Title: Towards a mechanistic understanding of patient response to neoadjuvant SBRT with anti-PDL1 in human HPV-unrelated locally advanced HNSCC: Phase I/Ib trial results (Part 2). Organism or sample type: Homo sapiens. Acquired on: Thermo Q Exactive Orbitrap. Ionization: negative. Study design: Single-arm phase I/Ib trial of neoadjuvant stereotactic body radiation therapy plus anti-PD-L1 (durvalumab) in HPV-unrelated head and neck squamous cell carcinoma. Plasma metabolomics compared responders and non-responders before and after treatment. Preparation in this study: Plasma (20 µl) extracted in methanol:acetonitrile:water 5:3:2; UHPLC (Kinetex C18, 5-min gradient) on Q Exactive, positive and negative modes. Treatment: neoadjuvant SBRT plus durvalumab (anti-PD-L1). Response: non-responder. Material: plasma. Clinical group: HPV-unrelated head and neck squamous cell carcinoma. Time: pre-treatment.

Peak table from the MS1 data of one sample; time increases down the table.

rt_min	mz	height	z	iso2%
1.45	131.035	1.1e4	-	-
1.45	194.853	4.4e3	-	-
1.46	187.888	6.3e3	-	-
1.47	129.017	6.6e3	-	-
1.47	174.860	6.0e3	-	-
1.47	152.938	4.8e3	-	-
1.47	83.995	4.3e3	-	-
1.48	142.040	4.5e3	-	-
1.49	117.018	2.0e4	-	-
1.49	99.007	1.5e4	-	-
1.49	184.985	6.7e3	-	-
1.49	131.000	5.7e3	-	-
1.49	115.002	5.5e3	-	-
1.49	153.091	4.8e3	-	-
1.49	149.060	4.6e3	-	-
1.49	365.003	4.6e3	-	-
1.49	100.924	4.3e3	-	-
1.49	140.985	4.7e4	-	-
1.49	193.910	4.2e4	-	-
1.49	174.889	3.3e4	-	-
1.49	206.861	2.9e4	-	-
1.49	172.957	2.6e4	-	-
1.49	299.802	1.9e4	-	-
1.49	132.029	1.6e4	-	-
1.49	155.001	1.2e4	-	-
1.49	182.027	1.1e4	-	-
1.49	78.917	9.6e3	-	-
1.49	156.040	9.4e3	-	-
1.49	104.010	8.7e3	-	-
1.49	190.887	8.6e3	-	-
1.49	184.889	5.9e3	-	-
1.49	116.042	5.8e3	-	-
1.49	125.023	5.8e3	-	-
1.49	171.001	5.7e3	-	-
1.49	166.899	5.6e3	-	-
1.49	105.029	4.8e3	-	-
1.49	254.926	4.5e3	-	-
1.49	201.076	4.3e3	-	-
1.49	134.024	4.3e3	-	-
1.49	285.942	4.2e3	-	-
1.49	126.864	4.0e3	-	-
1.50	269.060	8.6e3	-	-
1.50	177.844	8.2e3	-	-
1.50	106.013	8.1e3	-	-
1.50	224.938	6.1e3	-	-
1.50	505.988	5.8e3	-	-
1.50	128.009	5.5e3	-	-
1.50	166.025	5.1e3	-	-
1.50	76.011	4.7e3	-	-
1.50	124.003	4.7e3	-	-
1.51	165.836	1.5e4	-	-
1.51	158.035	5.2e3	-	-
1.51	290.775	4.9e3	-	-
1.52	193.050	6.2e3	-	-
1.52	107.925	4.3e3	-	-
1.55	110.974	5.0e3	-	-
1.55	96.976	4.4e3	-	-
1.56	199.804	7.3e4	-	-
1.56	255.822	3.3e4	-	-
1.56	76.957	4.7e3	-	-
1.56	189.002	4.2e3	-	-
1.56	151.039	2.7e4	-	-
1.58	91.029	1.1e5	-	-
1.58	172.993	4.5e4	-	-
1.58	260.023	1.8e4	-	-
1.58	256.236	6.6e3	-	-
1.58	232.921	5.7e3	-	-
1.58	144.942	4.9e3	-	-
1.58	217.952	4.8e3	-	-
1.58	153.091	4.4e3	-	-
1.62	103.919	5.0e3	-	-
1.62	90.970	4.6e3	-	-
1.62	90.018	3.2e4	-	-
1.62	115.989	8.2e3	-	-
1.62	224.938	4.8e3	-	-
1.63	69.016	1.6e4	-	-
1.63	117.029	1.5e4	-	-
1.63	85.998	1.1e4	-	-
1.63	185.154	6.9e3	-	-
1.63	105.029	6.0e3	-	-
1.63	117.003	5.4e3	-	-
1.63	140.070	4.9e3	-	-
1.63	112.936	4.4e3	-	-
1.63	167.070	3.7e3	-	-
1.64	91.029	1.3e5	-	-
1.64	188.985	4.9e4	-	-
1.64	131.035	1.1e4	-	-
1.64	83.031	9.7e3	-	-
1.64	119.946	9.3e3	-	-
1.64	130.013	7.2e3	-	-
1.64	309.823	5.2e3	-	-
1.64	209.067	4.5e3	-	-
1.64	79.016	4.3e3	-	-
1.64	148.014	4.0e3	-	-
1.65	114.018	5.2e4	-	-
1.65	102.018	4.7e4	-	-
1.65	142.899	4.2e4	-	-
1.65	76.986	3.9e4	-	-
1.65	141.029	3.1e4	-	-
1.65	114.029	1.0e4	-	-
1.65	158.126	8.4e3	-	-
1.65	130.956	8.2e3	-	-
1.65	313.826	6.4e3	-	-
1.65	183.897	6.4e3	-	-
1.65	118.930	6.1e3	-	-
1.65	68.994	5.7e3	-	-
1.65	217.952	5.6e3	-	-
1.65	144.029	5.5e3	-	-
1.65	128.009	5.2e3	-	-
1.65	76.011	5.0e3	-	-
1.65	111.038	4.9e3	-	-
1.65	126.038	4.2e3	-	-
1.66	218.949	8.5e3	-	-
1.67	128.958	9.0e4	-	-
1.67	103.002	5.4e4	-	-
1.67	214.948	9.8e3	-	-
1.67	100.963	8.6e3	-	-
1.67	114.988	7.3e3	-	-
1.67	109.998	5.2e3	-	-
1.67	158.045	4.6e3	-	-
1.67	180.972	1.6e4	-	-
1.67	146.964	1.3e4	-	-
1.67	210.900	8.5e3	-	-
1.67	142.974	7.3e3	-	-
1.67	294.812	5.3e3	-	-
1.67	126.943	5.0e3	-	-
1.67	146.982	4.6e3	-	-
1.67	368.984	3.7e3	-	-
1.68	131.035	1.1e4	-	-
1.69	177.041	4.8e3	-	-
1.70	73.039	2.0e4	-	-
1.70	131.045	9.1e3	-	-
1.70	129.018	8.0e3	-	-
1.70	188.887	6.9e3	-	-
1.70	211.921	5.8e3	-	-
1.70	76.002	5.5e3	-	-
1.71	196.842	1.6e5	-	-
1.71	86.023	1.4e5	-	-
1.71	107.024	1.0e5	1	-
1.71	198.839	9.8e4	-	-
1.71	125.034	8.2e4	-	-
1.71	74.023	7.5e4	-	-
1.71	88.003	6.3e4	-	-
1.71	117.927	6.2e4	-	-
1.71	116.034	4.6e4	-	-
1.71	87.018	3.4e4	-	-
1.71	129.029	3.3e4	-	-
1.71	100.039	3.3e4	-	-
1.71	152.045	3.2e4	-	-
1.71	101.034	3.1e4	-	-
1.71	139.050	2.8e4	-	-
1.71	155.045	2.5e4	-	-
1.71	110.023	2.5e4	-	-
1.71	183.926	2.2e4	-	-
1.71	130.086	2.2e4	-	-
1.71	143.045	2.0e4	-	-
1.71	153.867	1.6e4	-	-
1.71	288.778	1.5e4	-	-
1.71	128.045	1.1e4	-	-
1.71	84.021	1.1e4	-	-
1.71	80.915	1.0e4	-	-
1.71	93.027	9.9e3	-	-
1.71	73.015	8.5e3	-	-
1.71	111.055	8.4e3	-	-
1.71	171.001	8.2e3	-	-
1.71	144.040	7.8e3	-	-
1.71	227.201	6.8e3	-	-
1.71	96.027	6.5e3	-	-
1.71	167.045	5.0e3	-	-
1.72	115.919	9.8e4	-	-
1.72	145.061	2.7e4	-	-
1.72	155.864	1.1e4	-	-
1.72	92.032	7.8e3	-	-
1.72	205.072	7.3e3	-	-
1.72	108.044	6.6e3	-	-
1.73	140.045	4.7e4	-	-
1.73	137.034	4.5e4	-	-
1.73	131.070	4.0e4	-	-
1.73	98.034	3.7e4	-	-
1.73	167.034	3.6e4	-	-
1.73	160.934	2.4e4	-	-
1.73	166.061	2.4e4	-	-
1.73	94.028	1.9e4	-	-
1.73	246.075	1.6e5	-	-
1.73	232.059	1.5e5	-	-
1.73	213.113	1.1e5	-	-
1.73	363.166	8.8e4	-	-
1.73	144.922	8.5e4	-	-
1.73	100.932	7.2e4	-	-
1.73	255.822	6.0e4	-	-
1.73	99.924	5.8e4	-	-
1.73	287.044	5.0e4	-	-
1.73	257.819	5.0e4	-	-
1.73	101.059	3.4e4	-	-
1.73	346.993	2.3e4	-	-
1.73	81.044	1.8e4	-	-
1.74	391.103	1.4e5	-	-
1.74	164.926	1.3e5	-	-
1.74	541.266	1.1e5	-	-
1.74	347.171	9.1e4	-	-
